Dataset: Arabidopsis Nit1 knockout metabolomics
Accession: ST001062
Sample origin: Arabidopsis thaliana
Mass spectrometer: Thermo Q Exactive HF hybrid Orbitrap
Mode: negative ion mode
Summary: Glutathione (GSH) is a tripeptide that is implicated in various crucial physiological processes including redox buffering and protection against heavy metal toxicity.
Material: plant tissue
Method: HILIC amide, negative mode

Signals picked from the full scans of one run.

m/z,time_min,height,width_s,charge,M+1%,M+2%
432.1502,8.53,6.2e5,3,-,-,-
337.0540,8.53,3.3e5,2,-,-,-
187.0718,8.53,2.3e6,3,1,8,-
421.0980,8.53,8.7e5,2,-,-,-
341.0950,8.53,3.8e5,2,-,-,-
489.1688,8.53,3.0e5,2,-,-,-
343.9948,8.53,2.8e5,3,-,-,-
72.0078,8.54,4.0e6,2,-,-,-
373.0839,8.54,1.8e6,3,-,-,-
238.0426,8.54,1.8e6,3,-,-,-
115.0137,8.54,1.5e6,3,-,-,-
221.0663,8.54,1.2e6,4,-,-,-
202.0351,8.54,1.0e6,4,-,-,-
234.0254,8.54,1.0e6,3,1,9,-
158.0198,8.54,9.5e5,2,-,-,-
385.1214,8.54,8.2e5,2,-,-,-
75.0074,8.54,7.2e5,2,-,-,-
176.0435,8.54,7.2e5,2,-,-,-
319.0307,8.54,7.1e5,4,-,-,-
291.0360,8.54,6.7e5,3,-,-,-
111.0076,8.54,6.5e5,4,-,-,-
117.0181,8.54,6.4e5,3,-,-,-
367.0744,8.54,5.0e5,2,-,-,-
389.0580,8.54,4.9e5,2,-,-,-
517.1638,8.54,4.7e5,2,-,-,-
353.0365,8.54,4.5e5,4,-,-,-
248.0775,8.54,4.5e5,3,-,-,-
223.0282,8.54,4.3e5,4,-,-,-
419.0472,8.54,4.3e5,3,-,-,-
204.0508,8.54,4.2e5,4,-,-,-
181.0169,8.54,4.1e5,4,-,-,-
211.0281,8.54,4.0e5,4,-,-,-
250.0755,8.54,4.0e5,2,-,-,-
273.0248,8.54,4.0e5,2,-,-,-
99.0075,8.54,3.6e5,3,-,-,-
400.1112,8.54,3.3e5,3,-,-,-
381.0313,8.54,3.2e5,4,-,-,-
168.9900,8.54,3.1e5,2,-,-,-
87.7752,8.54,3.0e5,2,-,-,-
119.0338,8.54,2.9e5,3,-,-,-
142.9976,8.54,2.9e5,3,-,-,-
118.9974,8.54,2.9e5,3,-,-,-
307.0310,8.54,2.8e5,3,-,-,-
345.0455,8.54,2.8e5,1,-,-,-
383.1059,8.54,2.5e5,2,-,-,-
129.0182,8.55,3.0e6,3,1,3,-
275.0411,8.55,2.0e6,3,-,-,-
221.0299,8.55,1.9e6,3,-,-,-
235.0457,8.55,1.3e6,3,1,9,105
87.0075,8.55,1.3e6,4,-,-,-
173.0083,8.55,1.2e6,4,-,-,-
277.1041,8.55,1.2e6,3,-,-,-
101.0232,8.55,1.0e6,10,-,-,-
376.1097,8.55,1.0e6,3,1,11,-
301.0202,8.55,8.1e5,3,-,-,-
244.9632,8.55,7.4e5,3,-,-,-
188.0558,8.55,7.4e5,4,-,-,-
96.9683,8.55,7.0e5,7,-,-,-
305.0449,8.55,6.3e5,5,-,-,-
72.9917,8.55,6.2e5,3,-,-,-
197.9894,8.55,6.2e5,2,-,-,-
105.0312,8.55,5.7e5,3,-,-,-
302.0720,8.55,5.5e5,3,-,-,-
343.0984,8.55,5.1e5,3,-,-,-
363.0209,8.55,4.9e5,3,-,-,-
85.0282,8.55,4.1e5,3,-,-,-
145.0132,8.55,4.0e5,4,-,-,-
255.0544,8.55,4.0e5,4,-,-,-
218.0667,8.55,3.9e5,3,-,-,-
195.0330,8.55,3.8e5,7,-,-,-
367.0521,8.55,3.8e5,3,-,-,-
241.0464,8.55,3.6e5,4,-,-,-
361.1384,8.55,3.4e5,4,-,-,-
335.0623,8.55,3.3e5,4,-,-,-
462.0417,8.55,3.3e5,3,-,-,-
103.0025,8.55,3.3e5,4,-,-,-
276.0361,8.55,3.3e5,3,-,-,-
265.0566,8.55,3.1e5,4,-,-,-
292.0676,8.55,2.7e5,2,-,-,-
105.0181,8.55,2.5e5,3,-,-,-
278.0518,8.55,2.5e5,4,-,-,-
261.0254,8.55,2.5e5,3,-,-,-
63.9912,8.55,2.5e5,4,-,-,-
231.0598,8.55,1.2e6,3,-,-,-
247.0338,8.55,3.7e5,2,-,-,-
131.0451,8.56,1.8e6,2,-,-,-
217.0826,8.56,9.1e5,2,-,-,-
174.0400,8.56,7.9e5,4,-,-,-
233.0301,8.56,5.3e5,4,-,-,-
272.0865,8.56,5.0e5,3,-,-,-
233.0777,8.56,4.8e5,3,-,-,-
260.0250,8.56,4.5e5,3,-,-,-
172.0219,8.56,3.6e5,3,-,-,-
344.1101,8.56,3.6e5,2,-,-,-
340.0997,8.56,3.2e5,3,-,-,-
407.1057,8.56,3.2e5,2,-,-,-
225.0038,8.57,7.0e5,5,-,-,-
254.0153,8.57,6.6e5,4,-,-,-
455.0978,8.57,6.3e5,3,-,-,-
189.0123,8.57,5.4e5,1,-,-,-
230.0392,8.57,4.2e5,2,-,-,-
246.0421,8.57,4.0e5,2,-,-,-
434.0791,8.57,3.4e5,3,-,-,-
219.0507,8.57,3.1e5,4,-,-,-
332.0836,8.58,2.9e6,3,1,14,-
146.9649,8.58,2.0e6,2,-,-,-
319.0913,8.58,2.9e5,2,-,-,-
299.0974,8.58,3.1e5,2,-,-,-
216.0233,8.59,1.3e6,4,-,-,-
401.1414,8.59,8.1e5,3,-,-,-
254.9817,8.59,4.8e5,3,-,-,-
269.0880,8.59,4.1e5,3,-,-,-
148.0605,8.60,7.8e5,4,-,-,-
131.4584,8.60,3.0e5,2,-,-,-
95.0238,8.61,3.3e6,3,1,5,-
263.0998,8.61,2.4e6,2,1,9,-
301.0557,8.61,1.0e6,3,-,-,-
111.0188,8.61,6.8e5,2,-,-,-
194.0413,8.61,6.4e5,3,-,-,-
439.1172,8.61,3.5e5,2,-,-,-
130.6338,8.61,3.3e5,2,-,-,-
186.0513,8.61,6.3e5,3,-,-,-
70.0285,8.61,4.9e5,4,-,-,-
199.0329,8.61,3.7e5,3,-,-,-
473.1627,8.62,2.4e6,3,1,16,-
404.1048,8.62,2.0e6,2,1,14,-
133.0081,8.62,8.0e5,7,-,-,-
271.9743,8.62,2.9e5,4,-,-,-
300.0814,8.63,1.4e6,2,-,-,-
277.1042,8.63,8.6e5,2,-,-,-
163.0239,8.63,8.1e5,9,-,-,-
194.0123,8.63,5.2e5,2,-,-,-
100.9324,8.63,5.2e5,10,-,-,-
266.0706,8.63,4.2e5,3,-,-,-
223.0279,8.63,4.2e5,4,-,-,-
263.0886,8.63,3.7e5,4,-,-,-
387.1147,8.63,3.5e5,3,-,-,-
85.0282,8.63,3.4e5,8,-,-,-
120.0113,8.63,3.2e5,1,-,-,-
497.1212,8.63,2.8e5,2,-,-,-
145.0133,8.63,2.7e5,2,-,-,-
367.0521,8.63,2.6e5,4,-,-,-
488.1626,8.64,3.8e6,3,1,18,-
182.9962,8.64,2.3e6,3,-,-,-
129.0182,8.64,2.1e6,7,-,-,-
292.0676,8.64,1.7e6,2,-,-,-
150.0221,8.64,9.3e5,3,-,-,-
108.0113,8.64,7.1e5,3,-,-,-
336.0940,8.64,4.8e5,3,-,-,-
178.0431,8.64,4.5e5,3,-,-,-
131.0343,8.64,4.4e5,4,-,-,-
161.0559,8.64,4.1e5,3,-,-,-
233.0301,8.64,4.0e5,3,-,-,-
261.0729,8.64,3.7e5,3,-,-,-
274.0571,8.64,3.6e5,3,-,-,-
318.0998,8.64,3.5e5,3,-,-,-
419.0471,8.64,3.2e5,7,-,-,-
416.1417,8.64,2.7e5,3,-,-,-
194.0486,8.64,2.7e5,7,-,-,-
229.9370,8.64,2.7e5,3,-,-,-
306.0767,8.64,2.6e5,2,-,-,-
215.0321,8.64,1.7e6,3,-,-,-
221.0664,8.64,1.5e6,7,-,-,-
283.0495,8.64,6.4e5,7,-,-,-
291.0361,8.64,5.2e5,3,-,-,-
265.0565,8.64,3.8e5,3,-,-,-
232.9318,8.64,3.5e5,3,-,-,-
266.0049,8.64,3.1e5,3,-,-,-
331.0553,8.65,1.3e6,3,1,9,-
301.0203,8.65,1.1e6,5,-,-,-
383.1147,8.65,1.1e6,3,-,-,-
101.0232,8.65,1.0e6,10,-,-,-
105.0737,8.65,9.3e5,2,-,-,-
353.0370,8.65,7.8e5,4,-,-,-
148.0571,8.65,7.5e5,3,-,-,-
319.0308,8.65,6.3e5,3,-,-,-
151.0761,8.65,6.0e5,3,-,-,-
305.0451,8.65,5.6e5,3,-,-,-
183.9699,8.65,4.6e5,4,-,-,-
245.9711,8.65,4.4e5,4,-,-,-
209.0121,8.65,3.4e5,3,-,-,-
145.5597,8.65,2.9e5,4,-,-,-
244.0228,8.65,2.7e5,3,-,-,-
323.0079,8.65,2.6e5,3,-,-,-
339.0720,8.65,2.5e5,4,-,-,-
276.0443,8.65,2.5e5,8,-,-,-
147.0418,8.66,2.4e6,3,-,-,-
337.0634,8.66,9.8e5,3,-,-,-
143.9121,8.66,8.2e5,3,-,-,-
598.0953,8.66,8.0e5,2,-,-,-
146.5306,8.66,4.9e5,4,-,-,-
236.0596,8.66,4.1e5,2,-,-,-
273.0254,8.66,3.0e5,5,-,-,-
148.2259,8.66,4.4e5,3,-,-,-
173.0561,8.67,1.1e6,2,-,-,-
105.0181,8.67,5.3e5,7,-,-,-
316.0676,8.68,7.8e5,2,-,-,-
145.5615,8.68,4.7e5,3,-,-,-
358.0644,8.68,3.8e5,3,-,-,-
99.0075,8.68,3.7e5,6,-,-,-
